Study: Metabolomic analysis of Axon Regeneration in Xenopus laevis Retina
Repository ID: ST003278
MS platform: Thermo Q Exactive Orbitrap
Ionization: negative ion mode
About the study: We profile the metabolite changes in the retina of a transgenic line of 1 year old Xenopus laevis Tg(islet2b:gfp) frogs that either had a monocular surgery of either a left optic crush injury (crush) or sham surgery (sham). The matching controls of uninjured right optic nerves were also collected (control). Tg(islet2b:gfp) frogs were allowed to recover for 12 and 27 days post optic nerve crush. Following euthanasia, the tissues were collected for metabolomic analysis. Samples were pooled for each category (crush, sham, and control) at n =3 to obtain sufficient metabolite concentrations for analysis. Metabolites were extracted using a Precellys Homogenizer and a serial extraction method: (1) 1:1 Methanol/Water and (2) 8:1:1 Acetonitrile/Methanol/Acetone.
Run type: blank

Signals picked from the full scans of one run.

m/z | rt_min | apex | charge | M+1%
98.9055 | 12.63 | 9.2e2 | - | -
254.9054 | 12.63 | 6.7e2 | - | -
139.8959 | 12.63 | 6.6e2 | - | -
96.9863 | 12.66 | 2.4e3 | - | -
159.8859 | 12.66 | 9.8e2 | - | -
277.1306 | 12.66 | 9.6e2 | - | -
207.9180 | 12.66 | 9.1e2 | - | -
182.8993 | 12.66 | 8.8e2 | - | -
249.9417 | 12.66 | 5.5e2 | - | -
177.8647 | 12.71 | 5.9e2 | - | -
217.8651 | 12.71 | 4.9e2 | - | -
166.8323 | 12.74 | 1.5e4 | - | -
172.8670 | 12.74 | 1.5e4 | - | -
136.8609 | 12.74 | 1.4e4 | - | -
248.9603 | 12.74 | 1.3e4 | - | -
161.8415 | 12.74 | 1.2e4 | - | -
180.8989 | 12.74 | 1.2e4 | - | -
218.9593 | 12.74 | 1.0e4 | - | -
262.9761 | 12.74 | 9.4e3 | - | -
157.8712 | 12.74 | 8.9e3 | - | -
194.9147 | 12.74 | 8.7e3 | - | -
194.9881 | 12.74 | 8.5e3 | - | -
193.8149 | 12.74 | 7.7e3 | - | -
138.8591 | 12.74 | 7.1e3 | - | -
330.9636 | 12.74 | 5.6e3 | - | -
188.9711 | 12.74 | 4.7e3 | - | -
203.9466 | 12.74 | 4.6e3 | - | -
316.9479 | 12.74 | 3.6e3 | - | -
221.8001 | 12.74 | 3.6e3 | - | -
165.8357 | 12.74 | 3.1e3 | - | -
141.0159 | 12.74 | 2.8e3 | - | -
162.8415 | 12.74 | 2.5e3 | - | -
223.7981 | 12.74 | 2.5e3 | - | -
182.9878 | 12.74 | 2.3e3 | - | -
220.9597 | 12.74 | 2.3e3 | - | -
114.9886 | 12.74 | 2.2e3 | - | -
398.9510 | 12.74 | 1.9e3 | - | -
217.9625 | 12.74 | 1.8e3 | - | -
264.9344 | 12.74 | 1.8e3 | - | -
150.9245 | 12.74 | 1.8e3 | - | -
412.9669 | 12.74 | 1.7e3 | - | -
209.0038 | 12.74 | 1.7e3 | - | -
384.9355 | 12.74 | 1.6e3 | - | -
276.9917 | 12.74 | 1.6e3 | - | -
383.1571 | 12.74 | 1.5e3 | - | -
172.0832 | 12.74 | 1.5e3 | - | -
143.9904 | 12.74 | 1.3e3 | - | -
232.7638 | 12.74 | 1.2e3 | - | -
125.8718 | 12.74 | 1.2e3 | - | -
332.9220 | 12.74 | 1.2e3 | - | -
240.9285 | 12.74 | 1.2e3 | - | -
230.8996 | 12.74 | 1.0e3 | - | -
142.9742 | 12.74 | 1.0e3 | - | -
230.7660 | 12.74 | 9.1e2 | - | -
240.8551 | 12.74 | 9.0e2 | - | -
993.4152 | 12.74 | 8.7e2 | - | -
320.9348 | 12.74 | 8.7e2 | - | -
246.1246 | 12.74 | 8.6e2 | - | -
206.7888 | 12.74 | 8.3e2 | - | -
260.1404 | 12.74 | 8.0e2 | - | -
195.9149 | 12.74 | 7.7e2 | - | -
184.0188 | 12.74 | 4.3e2 | - | -
107.9926 | 12.77 | 5.8e3 | - | -
91.0042 | 12.77 | 4.3e3 | - | -
104.9526 | 12.77 | 4.2e3 | - | -
91.0050 | 12.77 | 2.0e3 | - | -
224.8031 | 12.77 | 1.2e3 | - | -
117.0182 | 12.77 | 8.3e2 | - | -
91.0063 | 12.77 | 7.1e2 | - | -
87.7163 | 12.77 | 6.2e2 | - | -
309.9581 | 12.77 | 4.9e2 | - | -
91.0011 | 12.80 | 4.2e3 | - | -
87.7180 | 12.80 | 6.1e2 | - | -
221.8519 | 12.82 | 1.1e4 | - | -
156.0556 | 12.82 | 1.4e3 | - | -
161.8748 | 12.82 | 1.4e3 | - | -
164.8387 | 12.82 | 1.1e3 | - | -
234.7612 | 12.82 | 6.4e2 | - | -
247.8901 | 12.82 | 5.0e2 | - | -
198.8077 | 12.85 | 5.3e3 | - | -
222.0800 | 12.85 | 1.3e3 | - | -
168.9116 | 12.88 | 6.5e2 | - | -
143.8640 | 12.88 | 5.5e2 | - | -
115.0025 | 12.88 | 5.5e2 | - | -
163.8386 | 12.93 | 1.3e4 | - | -
196.8107 | 12.93 | 6.0e3 | - | -
159.8442 | 12.93 | 3.6e3 | - | -
125.8991 | 12.93 | 3.4e3 | - | -
197.8024 | 12.93 | 2.6e3 | - | -
116.9713 | 12.93 | 2.2e3 | - | -
159.8778 | 12.93 | 2.1e3 | - | -
229.8839 | 12.93 | 1.5e3 | - | -
156.9114 | 12.93 | 1.3e3 | - | -
185.8860 | 12.93 | 9.9e2 | - | -
222.8109 | 12.93 | 9.8e2 | - | -
211.8304 | 12.93 | 9.3e2 | - | -
239.7601 | 12.93 | 9.2e2 | - | -
141.8670 | 12.93 | 8.8e2 | - | -
87.7057 | 12.93 | 7.3e2 | - | -
170.8717 | 12.93 | 6.8e2 | - | -
162.7828 | 12.93 | 5.7e2 | - | -
129.0546 | 12.93 | 5.0e2 | - | -
169.8330 | 12.96 | 5.3e2 | - | -
441.6812 | 12.99 | 5.6e3 | - | -
439.6841 | 12.99 | 5.3e3 | - | -
443.6781 | 12.99 | 3.8e3 | - | -
437.6871 | 12.99 | 2.6e3 | - | -
164.8386 | 12.99 | 1.6e3 | - | -
252.9472 | 12.99 | 1.1e3 | - | -
241.7577 | 12.99 | 8.6e2 | - | -
256.8218 | 12.99 | 7.6e2 | - | -
230.7660 | 12.99 | 6.9e2 | - | -
193.8149 | 13.01 | 1.8e4 | - | -
189.8574 | 13.01 | 1.6e4 | - | -
255.8220 | 13.01 | 1.4e4 | - | -
223.8491 | 13.01 | 6.9e3 | - | -
203.7985 | 13.01 | 3.5e3 | - | -
177.8440 | 13.01 | 3.1e3 | - | -
159.8685 | 13.01 | 2.7e3 | - | -
179.8411 | 13.01 | 2.4e3 | - | -
197.9626 | 13.01 | 1.8e3 | - | -
217.8596 | 13.01 | 1.5e3 | - | -
211.9784 | 13.01 | 8.6e2 | - | -
225.8462 | 13.01 | 8.3e2 | - | -
94.9892 | 13.04 | 8.1e3 | - | -
87.7104 | 13.04 | 9.2e2 | - | -
87.7080 | 13.04 | 8.9e2 | - | -
789.3654 | 13.10 | 9.8e2 | - | -
92.0057 | 13.12 | 1.8e4 | - | -
102.9556 | 13.12 | 1.4e4 | - | -
155.8732 | 13.12 | 1.2e4 | - | -
92.9267 | 13.12 | 7.2e3 | - | -
94.9238 | 13.12 | 4.2e3 | - | -
381.1601 | 13.12 | 4.2e3 | - | -
91.0255 | 13.12 | 9.8e2 | - | -
107.0223 | 13.12 | 7.3e2 | - | -
108.9007 | 13.12 | 6.6e2 | - | -
82.9706 | 13.15 | 1.9e4 | - | -
170.8700 | 13.15 | 1.0e4 | - | -
204.9435 | 13.15 | 9.2e3 | - | -
166.8323 | 13.15 | 9.2e3 | - | -
128.9584 | 13.15 | 8.8e3 | - | -
180.8989 | 13.15 | 6.7e3 | - | -
194.9881 | 13.15 | 6.3e3 | - | -
228.9937 | 13.15 | 3.4e3 | - | -
189.9309 | 13.15 | 2.9e3 | - | -
191.8544 | 13.15 | 2.2e3 | - | -
88.0027 | 13.15 | 1.9e3 | - | -
238.8580 | 13.15 | 1.3e3 | - | -
789.3933 | 13.15 | 1.1e3 | - | -
139.8959 | 13.15 | 7.7e2 | - | -
172.8700 | 13.15 | 5.2e2 | - | -
186.9175 | 13.15 | 4.2e2 | - | -
158.8458 | 13.17 | 1.9e4 | - | -
129.9747 | 13.17 | 7.9e3 | - | -
123.9009 | 13.17 | 6.0e3 | - | -
157.8716 | 13.17 | 5.4e3 | - | -
138.8591 | 13.17 | 4.4e3 | - | -
119.9458 | 13.17 | 3.8e3 | - | -
126.8799 | 13.17 | 3.1e3 | - | -
238.9314 | 13.17 | 2.7e3 | - | -
159.8685 | 13.17 | 1.9e3 | - | -
141.0159 | 13.17 | 1.8e3 | - | -
128.8769 | 13.17 | 1.6e3 | - | -
148.9515 | 13.17 | 1.0e3 | - | -
188.9324 | 13.17 | 7.1e2 | - | -
150.9244 | 13.20 | 1.1e3 | - | -
193.8149 | 13.28 | 2.0e4 | - | -
221.8520 | 13.28 | 1.8e4 | - | -
155.8732 | 13.28 | 1.7e4 | - | -
189.8574 | 13.28 | 1.5e4 | - | -
184.8858 | 13.28 | 7.7e3 | - | -
209.8332 | 13.28 | 7.5e3 | - | -
223.8491 | 13.28 | 7.0e3 | - | -
158.9901 | 13.28 | 7.0e3 | - | -
194.9146 | 13.28 | 5.1e3 | - | -
223.7982 | 13.28 | 2.9e3 | - | -
225.7955 | 13.28 | 2.1e3 | - | -
179.8411 | 13.28 | 2.1e3 | - | -
159.8778 | 13.28 | 1.8e3 | - | -
87.7084 | 13.28 | 1.2e3 | - | -
232.9751 | 13.28 | 1.1e3 | - | -
148.9488 | 13.28 | 1.0e3 | - | -
144.8938 | 13.28 | 9.2e2 | - | -
161.8748 | 13.28 | 9.1e2 | - | -
138.0186 | 13.28 | 8.9e2 | - | -
257.9189 | 13.28 | 8.7e2 | - | -
265.8509 | 13.28 | 8.1e2 | - | -
125.8718 | 13.28 | 6.9e2 | - | -
87.7129 | 13.28 | 6.8e2 | - | -
87.7091 | 13.28 | 6.7e2 | - | -
286.9474 | 13.28 | 6.3e2 | - | -
257.8191 | 13.32 | 1.5e4 | - | -
94.9892 | 13.32 | 6.8e3 | - | -
186.8828 | 13.32 | 4.1e3 | - | -
220.8138 | 13.32 | 2.9e3 | - | -
211.0646 | 13.32 | 2.6e3 | - | -
203.9466 | 13.32 | 2.6e3 | - | -
197.8024 | 13.32 | 2.5e3 | - | -
96.9863 | 13.32 | 2.5e3 | - | -
